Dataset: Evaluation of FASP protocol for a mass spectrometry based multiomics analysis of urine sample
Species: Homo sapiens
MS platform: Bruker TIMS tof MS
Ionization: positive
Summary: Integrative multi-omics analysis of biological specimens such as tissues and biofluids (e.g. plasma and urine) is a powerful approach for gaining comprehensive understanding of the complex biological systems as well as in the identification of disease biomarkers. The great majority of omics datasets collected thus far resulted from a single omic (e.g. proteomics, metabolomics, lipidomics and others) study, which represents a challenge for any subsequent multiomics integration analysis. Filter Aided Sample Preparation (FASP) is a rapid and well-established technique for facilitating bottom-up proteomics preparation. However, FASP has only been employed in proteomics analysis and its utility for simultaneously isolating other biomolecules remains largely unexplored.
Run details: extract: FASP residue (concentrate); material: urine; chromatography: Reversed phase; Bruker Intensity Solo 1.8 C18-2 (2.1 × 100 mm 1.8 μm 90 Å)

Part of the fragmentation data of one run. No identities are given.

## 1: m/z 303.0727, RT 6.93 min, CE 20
strong (>30%): 40.961 43.018 43.055 55.054 57.034 60.080
medium (5-30%): 41.049 45.033 56.049 56.058 69.069 70.065 72.081 79.054 81.069 88.038 93.069 99.079 101.095 110.069 130.064 144.102 162.108 195.122 215.085 221.118 243.121 261.089

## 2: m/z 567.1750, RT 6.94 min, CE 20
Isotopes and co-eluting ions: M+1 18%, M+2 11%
strong (>30%): 303.072
medium (5-30%): 44.051 60.044 72.080 127.085 130.048 132.099 136.076 143.117 155.155 184.097 205.091 227.182 259.074 262.168 264.082 265.117 290.113 302.205 303.132 306.180 317.150 374.123 394.110 432.227 479.201 557.182 567.174

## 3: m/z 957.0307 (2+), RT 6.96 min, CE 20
strong (>30%): 957.030
medium (5-30%): 122.059 175.117 211.142 237.127 265.117 265.145 276.168 362.158 399.221 413.149 499.270 552.204 599.273 610.729 656.411 674.212 677.401 677.907 694.224 743.761 771.456 889.429 907.307 958.542 958.597 1064.482 1183.308

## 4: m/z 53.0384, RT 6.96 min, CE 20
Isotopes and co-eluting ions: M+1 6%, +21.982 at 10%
strong (>30%): 53.038
medium (5-30%): 42.857

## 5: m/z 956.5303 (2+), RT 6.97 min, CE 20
strong (>30%): 956.527
medium (5-30%): 129.104 156.073 171.075 189.084 211.199 214.106 265.137 271.103 326.207 329.175 411.189 518.185 526.302 532.711 548.755 602.660 686.997 691.733 753.438 787.102 810.942 866.008 884.492 936.026 958.033 958.530 959.250

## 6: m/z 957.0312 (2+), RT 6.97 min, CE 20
strong (>30%): 957.029
medium (5-30%): 145.060 175.117 232.092 265.118 284.594 423.119 608.519 677.399 692.231 790.594 825.445 1018.444
weak (<5%): 358.762 411.688 418.142 583.200 613.898 659.882 668.408 685.871 693.317 749.723 760.747 822.796 840.438 883.538 959.037

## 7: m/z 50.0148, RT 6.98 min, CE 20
strong (>30%): 50.015
weak (<5%): 49.007

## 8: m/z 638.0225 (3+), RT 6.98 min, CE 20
strong (>30%): 60.044 94.934 175.120 214.082 313.149 487.240 515.269 543.323 613.373 628.826 632.019 632.347 638.020 677.397 678.404 734.916 735.413 770.432 791.455 791.952 792.456 840.985 841.482
medium (5-30%): 442.269 486.298 585.342 613.869 641.281

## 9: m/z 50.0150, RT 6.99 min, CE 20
strong (>30%): 50.015
weak (<5%): 41.002 43.553 43.989

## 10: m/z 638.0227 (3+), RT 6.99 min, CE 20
strong (>30%): 70.065 145.060 214.080 265.117 313.151 444.243 465.733 543.325 638.023 640.284 734.922 735.414 791.450 791.955 792.455
medium (5-30%): 60.044 72.080 117.066 211.144 232.093 285.153 338.147 420.262 466.236 507.219 626.655 628.822 713.887

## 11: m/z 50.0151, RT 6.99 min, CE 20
strong (>30%): 50.015
medium (5-30%): 43.989
weak (<5%): 43.056 44.013

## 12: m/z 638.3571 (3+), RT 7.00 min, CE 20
strong (>30%): 60.044 159.112 232.091 416.247 464.253 632.682 633.023 638.358 640.285 734.915 735.414 735.913 791.454 791.953
medium (5-30%): 117.064 145.060 183.149 187.071 228.134 543.325 569.850 572.306 584.330 628.833 632.348 658.615 792.454 840.982
